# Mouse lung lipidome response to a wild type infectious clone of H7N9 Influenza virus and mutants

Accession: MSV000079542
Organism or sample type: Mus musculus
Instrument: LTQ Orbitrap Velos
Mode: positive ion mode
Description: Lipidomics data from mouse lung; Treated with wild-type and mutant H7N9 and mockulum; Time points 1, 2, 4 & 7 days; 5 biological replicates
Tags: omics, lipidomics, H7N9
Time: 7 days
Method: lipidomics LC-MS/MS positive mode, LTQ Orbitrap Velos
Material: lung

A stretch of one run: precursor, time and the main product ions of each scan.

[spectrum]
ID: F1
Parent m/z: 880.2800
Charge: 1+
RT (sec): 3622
mass/charge|int
163.061|39
223.064|32
237.079|999
238.080|248
239.076|242
311.099|57

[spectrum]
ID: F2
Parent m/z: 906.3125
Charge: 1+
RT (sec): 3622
mass/charge|int
237.123|87
340.988|77
355.072|239
429.050|365
504.417|107
824.664|142
828.256|81
829.198|999
842.903|80
888.903|90

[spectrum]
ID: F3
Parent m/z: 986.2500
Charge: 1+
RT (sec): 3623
mass/charge|int
281.117|650
283.036|856
342.992|550
355.310|600
357.131|952
373.172|999
431.096|509
446.203|446
447.217|618
449.071|447

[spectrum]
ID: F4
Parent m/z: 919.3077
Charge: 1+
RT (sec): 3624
mass/charge|int
560.333|329
675.423|343
757.728|626
796.472|775
821.859|374
855.225|392
859.809|659
861.833|287
900.992|999
901.953|461

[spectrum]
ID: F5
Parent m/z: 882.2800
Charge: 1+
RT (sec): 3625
mass/charge|int
163.061|42
223.064|33
237.079|999
238.080|453
239.076|550
240.077|84
241.072|42
311.099|38
313.096|46

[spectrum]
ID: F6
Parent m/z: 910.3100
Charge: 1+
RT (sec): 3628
mass/charge|int
283.150|413
305.995|421
341.072|220
649.698|999
650.604|554
833.425|924
850.702|261
851.669|311
860.746|224
892.878|320

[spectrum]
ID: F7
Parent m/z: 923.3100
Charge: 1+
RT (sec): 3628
mass/charge|int
362.117|663
491.722|547
503.289|825
737.741|392
793.874|680
817.765|445
846.500|475
863.553|675
875.855|508
904.936|999

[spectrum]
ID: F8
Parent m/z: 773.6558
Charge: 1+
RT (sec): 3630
mass/charge|int
184.025|999
632.604|156
755.691|161

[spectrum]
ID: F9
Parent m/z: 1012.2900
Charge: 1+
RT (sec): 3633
mass/charge|int
281.096|454
355.040|505
356.052|473
373.206|380
431.392|476
445.165|977
447.162|557
503.126|662
963.281|999
994.681|630

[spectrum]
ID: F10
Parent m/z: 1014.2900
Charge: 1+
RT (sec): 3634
mass/charge|int
281.073|505
343.145|800
431.134|721
446.158|556
505.259|488
810.656|508
954.924|500
965.554|446
996.036|999
996.962|993

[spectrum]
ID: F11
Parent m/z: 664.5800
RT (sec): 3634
mass/charge|int
288.211|65
341.296|229
342.307|414
343.308|260
552.332|85
607.423|89
608.406|675
629.566|225
646.576|116
647.581|999

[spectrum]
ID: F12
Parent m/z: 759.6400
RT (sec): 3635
mass/charge|int
184.066|999
185.037|34
392.383|39
463.401|31
618.655|128
661.614|127
741.735|162

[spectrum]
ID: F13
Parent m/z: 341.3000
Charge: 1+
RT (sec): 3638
mass/charge|int
83.119|127
95.085|329
97.120|309
109.051|309
111.082|175
123.095|201
137.081|170
249.231|202
267.259|569
285.268|999

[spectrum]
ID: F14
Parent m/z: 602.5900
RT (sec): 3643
mass/charge|int
247.185|99
264.243|754
265.228|354
282.269|76
321.313|51
339.325|64
529.589|57
572.616|149
584.636|999
585.626|69

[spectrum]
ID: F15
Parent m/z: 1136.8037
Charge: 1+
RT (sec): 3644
mass/charge|int
632.745|292
650.663|99
794.809|60
812.683|77
956.848|119
974.765|138
1101.335|32
1118.876|999
1119.847|62

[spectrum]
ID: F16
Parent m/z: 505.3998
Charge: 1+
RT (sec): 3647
mass/charge|int
221.093|158
281.096|562
282.081|277
283.041|759
343.051|160
417.143|427
445.444|175
460.394|517
487.487|999
488.464|340

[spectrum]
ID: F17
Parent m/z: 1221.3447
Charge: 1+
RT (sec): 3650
mass/charge|int
281.033|309
341.021|294
355.087|485
431.196|88
447.137|254
504.135|104
666.302|105
1171.451|87
1187.330|999
1188.255|165

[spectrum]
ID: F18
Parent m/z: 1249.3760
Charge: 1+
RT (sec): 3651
mass/charge|int
281.058|438
355.133|927
356.201|343
371.173|374
429.125|564
430.130|421
503.082|361
1171.186|499
1187.429|999
1232.270|307

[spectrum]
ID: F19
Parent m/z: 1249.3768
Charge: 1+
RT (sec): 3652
mass/charge|int
267.078|197
281.181|403
340.966|255
355.084|968
356.037|378
429.084|999
430.131|756
503.239|254
504.163|451
1185.685|290

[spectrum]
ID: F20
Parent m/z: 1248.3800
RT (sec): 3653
mass/charge|int
281.141|316
341.070|329
355.145|812
371.233|139
429.169|899
445.124|176
503.136|999
651.254|147
1184.473|283
1185.405|465

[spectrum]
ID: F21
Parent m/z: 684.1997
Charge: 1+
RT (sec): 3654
mass/charge|int
149.045|298
221.084|363
225.043|296
239.095|178
285.010|220
299.062|153
341.018|637
355.070|586
359.029|999
429.089|342

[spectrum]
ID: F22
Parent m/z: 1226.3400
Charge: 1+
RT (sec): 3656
mass/charge|int
1225.516|227
1226.390|999

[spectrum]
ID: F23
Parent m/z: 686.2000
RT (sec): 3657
mass/charge|int
221.084|489
341.018|497
343.016|515
355.070|675
357.068|777
359.029|730
360.029|414
361.026|844
429.089|440
431.088|999

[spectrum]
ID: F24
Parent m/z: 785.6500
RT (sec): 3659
mass/charge|int
184.009|734
601.581|97
602.575|125
644.680|84
725.607|935
726.544|999
767.705|147

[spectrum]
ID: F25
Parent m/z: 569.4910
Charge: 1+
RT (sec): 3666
mass/charge|int
191.176|75
211.149|111
215.190|356
267.191|628
285.226|762
303.264|142
473.483|101
513.433|129
551.583|999
552.509|121

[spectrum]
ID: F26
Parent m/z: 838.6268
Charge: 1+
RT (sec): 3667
mass/charge|int
184.040|568
652.706|58
653.614|999
654.626|115
756.745|38
777.686|76
778.669|774
779.631|287
780.707|44
791.704|50

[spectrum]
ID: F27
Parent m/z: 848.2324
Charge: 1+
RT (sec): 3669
mass/charge|int
207.024|91
237.058|999
311.088|146
355.086|124
371.093|131
429.115|97
445.115|110
459.179|57
707.659|60
788.648|67

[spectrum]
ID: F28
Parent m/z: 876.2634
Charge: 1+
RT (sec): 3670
mass/charge|int
690.679|82
733.645|65
734.643|999
735.651|256
799.342|66
815.605|92
816.700|176
817.671|75
857.643|102
858.668|59

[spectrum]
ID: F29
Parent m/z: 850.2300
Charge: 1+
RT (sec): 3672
mass/charge|int
184.073|39
237.079|999
238.080|247
239.076|234
311.098|46

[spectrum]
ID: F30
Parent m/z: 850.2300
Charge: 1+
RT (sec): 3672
mass/charge|int
207.023|89
237.047|999
238.029|332
239.016|313
311.104|119
371.102|113
373.162|93
431.100|81
445.138|77
447.093|94

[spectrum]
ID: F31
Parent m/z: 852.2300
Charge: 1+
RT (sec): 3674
mass/charge|int
184.073|375
237.079|999
238.080|433
239.076|615
240.077|107
241.073|38
311.100|38
313.095|42
357.067|34
668.593|30

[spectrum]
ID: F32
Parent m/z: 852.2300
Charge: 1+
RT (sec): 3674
mass/charge|int
184.021|131
237.040|999
238.028|542
239.005|751
240.018|156
373.093|126
447.130|126
710.718|123
792.634|399
793.673|280

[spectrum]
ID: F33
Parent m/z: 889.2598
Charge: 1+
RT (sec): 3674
mass/charge|int
184.122|117
703.632|180
704.686|242
705.612|171
801.742|152
807.804|102
829.645|999
830.617|449
870.802|162
871.821|267

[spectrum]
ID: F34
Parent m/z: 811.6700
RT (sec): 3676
mass/charge|int
184.037|999
627.617|100
628.604|116
751.588|942
752.586|686
793.730|202

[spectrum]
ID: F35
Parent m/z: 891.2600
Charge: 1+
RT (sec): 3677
mass/charge|int
184.000|999
706.705|86
803.483|54
827.834|70
830.762|73
831.622|115
832.610|84
833.685|55
845.886|59
872.826|86

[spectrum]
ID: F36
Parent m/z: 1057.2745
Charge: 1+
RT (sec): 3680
mass/charge|int
341.085|651
355.083|990
356.098|699
357.043|736
371.104|999
372.133|735
373.071|598
431.162|619
445.155|950
447.179|744

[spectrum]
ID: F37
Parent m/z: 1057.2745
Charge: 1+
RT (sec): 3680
mass/charge|int
266.913|410
281.086|431
355.000|999
356.042|603
371.098|963
372.107|544
429.074|486
430.156|396
445.240|495
446.182|587

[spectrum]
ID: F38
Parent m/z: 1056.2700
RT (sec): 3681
mass/charge|int
266.992|289
281.022|387
325.108|121
341.058|392
355.094|999
371.100|862
429.106|622
445.124|807
503.211|181
519.142|203

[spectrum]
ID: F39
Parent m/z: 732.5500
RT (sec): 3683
mass/charge|int
184.070|999
340.349|37
364.323|80
365.299|120
366.328|53
392.318|90
393.331|169
394.342|91
591.666|736
714.653|98

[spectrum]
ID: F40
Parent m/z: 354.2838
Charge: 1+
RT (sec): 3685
mass/charge|int
103.088|999
175.066|723
266.969|101
336.286|85
337.241|332

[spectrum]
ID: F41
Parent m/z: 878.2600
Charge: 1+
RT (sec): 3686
mass/charge|int
104.107|84
184.073|999
185.077|44
237.079|885
300.014|46
311.096|60
676.514|64
694.528|61
800.506|110
801.508|143

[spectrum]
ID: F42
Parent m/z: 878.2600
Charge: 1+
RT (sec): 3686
mass/charge|int
184.020|58
236.989|189
736.635|254
800.631|208
801.626|172
818.485|193
819.699|143
829.172|999
859.610|418
860.633|308

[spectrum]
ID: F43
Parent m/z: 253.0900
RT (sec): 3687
mass/charge|int
123.160|63
150.932|54
169.123|88
179.135|59
193.076|148
195.117|301
197.134|68
207.238|81
211.006|999
235.233|779

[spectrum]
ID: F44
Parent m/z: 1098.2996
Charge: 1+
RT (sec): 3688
mass/charge|int
267.028|240
751.840|246
979.194|281
1039.258|228
1040.903|307
1052.729|429
1063.918|359
1067.010|293
1081.057|999
1082.034|609

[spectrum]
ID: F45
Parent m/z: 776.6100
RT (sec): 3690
mass/charge|int
184.097|182
385.323|39
392.365|102
635.677|100
652.672|999
653.479|46

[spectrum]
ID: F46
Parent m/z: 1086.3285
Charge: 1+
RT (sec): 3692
mass/charge|int
281.011|131
340.987|89
355.067|425
356.058|223
429.048|266
430.091|182
503.113|224
504.103|208
1038.182|999
1052.320|272

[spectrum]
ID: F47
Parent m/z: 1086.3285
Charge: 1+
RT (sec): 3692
mass/charge|int
280.980|225
340.965|119
355.004|588
371.063|97
429.056|390
445.129|95
503.067|370
577.010|121
1037.176|999
1051.353|283

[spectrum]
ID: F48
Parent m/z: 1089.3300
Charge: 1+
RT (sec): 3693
mass/charge|int
355.067|249
356.018|191
357.051|160
429.090|138
430.071|142
431.109|157
505.202|167
1039.523|272
1040.271|999
1054.304|333

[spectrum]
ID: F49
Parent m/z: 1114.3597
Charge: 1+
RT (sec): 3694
mass/charge|int
282.084|439
355.113|853
356.161|759
503.171|343
677.573|338
1022.602|427
1035.084|509
1079.868|360
1086.590|517
1098.043|999

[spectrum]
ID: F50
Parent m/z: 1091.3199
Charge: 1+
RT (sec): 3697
mass/charge|int
355.175|127
356.162|103
357.085|196
358.186|106
431.095|123
504.321|112
505.229|138
1041.339|124
1042.287|999
1056.266|442

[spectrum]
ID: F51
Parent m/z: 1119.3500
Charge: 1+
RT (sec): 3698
mass/charge|int
282.020|376
355.139|999
356.086|634
358.175|496
432.286|395
614.789|796
632.679|961
956.955|753
1042.337|976
1056.398|416

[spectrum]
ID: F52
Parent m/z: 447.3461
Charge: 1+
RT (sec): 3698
mass/charge|int
85.093|170
99.108|181
141.097|729
149.000|36
289.156|999
307.171|362
431.137|191

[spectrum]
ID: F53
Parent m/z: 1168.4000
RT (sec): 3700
mass/charge|int
379.235|401
699.207|413
782.194|467
789.286|589
827.632|471
1041.221|518
1051.790|468
1080.119|977
1150.132|749
1151.761|999

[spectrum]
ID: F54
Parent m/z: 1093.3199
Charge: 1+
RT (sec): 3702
mass/charge|int
1044.366|12
1093.320|999

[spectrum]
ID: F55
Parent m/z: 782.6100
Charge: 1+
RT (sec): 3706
mass/charge|int
184.024|116
390.317|125
391.350|302
392.303|819
393.311|128
420.339|180
601.654|203
641.592|999
723.570|247
764.638|224

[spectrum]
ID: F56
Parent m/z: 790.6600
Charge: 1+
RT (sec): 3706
mass/charge|int
125.000|38
184.073|999
185.077|234
186.078|125

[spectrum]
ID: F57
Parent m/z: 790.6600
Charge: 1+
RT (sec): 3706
mass/charge|int
184.006|860
185.002|264
185.983|174
236.998|145
237.990|43
238.985|61
605.585|999
649.637|97
772.728|111
790.667|43

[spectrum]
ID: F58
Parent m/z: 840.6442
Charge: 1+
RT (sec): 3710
mass/charge|int
184.007|517
654.966|40
655.617|999
780.662|116
781.660|38

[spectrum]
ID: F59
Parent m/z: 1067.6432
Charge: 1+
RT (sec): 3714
mass/charge|int
787.331|206
843.395|973
899.457|999
955.520|869
1011.581|137

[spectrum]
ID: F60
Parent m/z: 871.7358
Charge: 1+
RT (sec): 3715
mass/charge|int
146.982|53
184.073|999
185.077|106
688.533|176
730.587|57
